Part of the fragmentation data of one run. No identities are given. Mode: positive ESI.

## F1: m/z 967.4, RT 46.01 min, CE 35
     m/z (Th)    norm. int.
        840.7            77
        889.2           100

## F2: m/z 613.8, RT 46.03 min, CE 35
     m/z (Th)    norm. int.
        568.8           100

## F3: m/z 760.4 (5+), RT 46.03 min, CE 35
     m/z (Th)    norm. int.
       1829.9            21
       1833.7            70
       1882.5            30
       1883.4            23
       1896.6            78
       1903.1            27
       1932.2            39
       1947.8            20
       1952.4            22
       1955.9            39
       1957.2            20
       1958.7            18
       1959.5            52
       1960.7            38
       1961.5            30
       1962.4            59
       1972.4           100
       1977.1            81
       1978.3            25
       1981.5            65
       1982.5            70
       1988.2            39
       1989.4            66
       1990.2            20
       1991.7            67
       1992.9            49
       1996.7            19
       1998.8            21

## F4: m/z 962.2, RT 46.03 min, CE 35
     m/z (Th)    norm. int.
        521.2           100

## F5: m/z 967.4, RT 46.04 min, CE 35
     m/z (Th)    norm. int.
        287.5            12
        363.4            18
        863.2           100

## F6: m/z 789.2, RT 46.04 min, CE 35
     m/z (Th)    norm. int.
        506.4            98
        578.9            97
        591.5           100

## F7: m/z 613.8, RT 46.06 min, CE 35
     m/z (Th)    norm. int.
        537.5           100

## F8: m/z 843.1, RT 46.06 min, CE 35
     m/z (Th)    norm. int.
        695.3           100
        819.1            31
        829.3            41

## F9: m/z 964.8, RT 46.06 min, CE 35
     m/z (Th)    norm. int.
        750.5           100

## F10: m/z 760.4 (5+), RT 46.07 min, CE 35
     m/z (Th)    norm. int.
       1874.3            21
       1893.4            50
       1922.0            32
       1930.1            58
       1937.5            16
       1940.8            43
       1942.0            19
       1945.0            16
       1948.7            15
       1952.5            48
       1953.9            27
       1958.1            19
       1962.5            21
       1966.4            33
       1967.6            17
       1970.3            55
       1972.5            48
       1975.0            36
       1978.8            19
       1983.9            60
       1984.5           100
       1986.3            16
       1988.9            29
       1989.9            69
       1993.0            28
       1993.7            27
       1997.3            70
       1998.4            23

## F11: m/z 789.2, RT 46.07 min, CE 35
     m/z (Th)    norm. int.
        289.1            39
        421.4            73
        567.0            36
        753.4            23
        770.5           100
        772.1            77

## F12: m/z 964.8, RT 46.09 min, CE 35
     m/z (Th)    norm. int.
        326.0            58
        444.7            36
        736.2           100

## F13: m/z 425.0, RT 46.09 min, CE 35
     m/z (Th)    norm. int.
        303.1           100
        392.7            30
        394.5            16
        406.9            19
        420.3            22

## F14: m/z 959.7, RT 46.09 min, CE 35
     m/z (Th)    norm. int.
        655.4            52
        675.3           100
        882.5            89

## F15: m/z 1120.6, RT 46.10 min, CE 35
     m/z (Th)    norm. int.
        327.9            39
        963.5           100

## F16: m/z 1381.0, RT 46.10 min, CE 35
     m/z (Th)    norm. int.
        942.1            56
       1226.6           100

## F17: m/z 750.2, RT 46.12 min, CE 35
     m/z (Th)    norm. int.
        380.2            37
        561.7           100
        626.1            41
        691.0            77

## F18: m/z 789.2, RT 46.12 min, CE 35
     m/z (Th)    norm. int.
        432.4            45
        767.1           100

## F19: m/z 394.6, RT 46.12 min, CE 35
     m/z (Th)    norm. int.
        280.9            95
        349.3            43
        377.3           100
        379.2            53
        394.3            41

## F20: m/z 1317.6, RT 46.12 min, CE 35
     m/z (Th)    norm. int.
        485.1           100
        916.1            92

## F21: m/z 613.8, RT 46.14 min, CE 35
     m/z (Th)    norm. int.
        431.9           100
        517.4            46
        525.0            28
        541.2            15
        542.8            57

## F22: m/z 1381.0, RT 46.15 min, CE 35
     m/z (Th)    norm. int.
        468.6            25
        561.5            69
        641.6           100
        845.7            42

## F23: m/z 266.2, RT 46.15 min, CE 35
     m/z (Th)    norm. int.
        115.4             8
        222.8            17
        225.1            29
        230.7             8
        243.2            14
        246.0            31
        248.1           100
        249.1            59

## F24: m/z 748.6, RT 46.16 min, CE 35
     m/z (Th)    norm. int.
        582.4           100
        660.9            30

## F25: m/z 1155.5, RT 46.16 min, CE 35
     m/z (Th)    norm. int.
        318.6            35
        663.4            23
        878.3            32
        897.1           100
       1037.2           100

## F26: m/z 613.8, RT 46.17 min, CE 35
     m/z (Th)    norm. int.
        577.5           100

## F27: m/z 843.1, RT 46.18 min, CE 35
     m/z (Th)    norm. int.
        381.0           100
        825.1            53
        831.1            59

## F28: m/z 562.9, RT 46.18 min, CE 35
     m/z (Th)    norm. int.
        451.9            79
        478.9           100

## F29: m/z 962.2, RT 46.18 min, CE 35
     m/z (Th)    norm. int.
        863.8           100

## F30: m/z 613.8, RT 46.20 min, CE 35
     m/z (Th)    norm. int.
        237.4           100
        324.3            30
        405.5            47
        567.0            45

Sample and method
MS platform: LTQ-FT (Thermo Fisher Scientific)
Sample: blank injection
Data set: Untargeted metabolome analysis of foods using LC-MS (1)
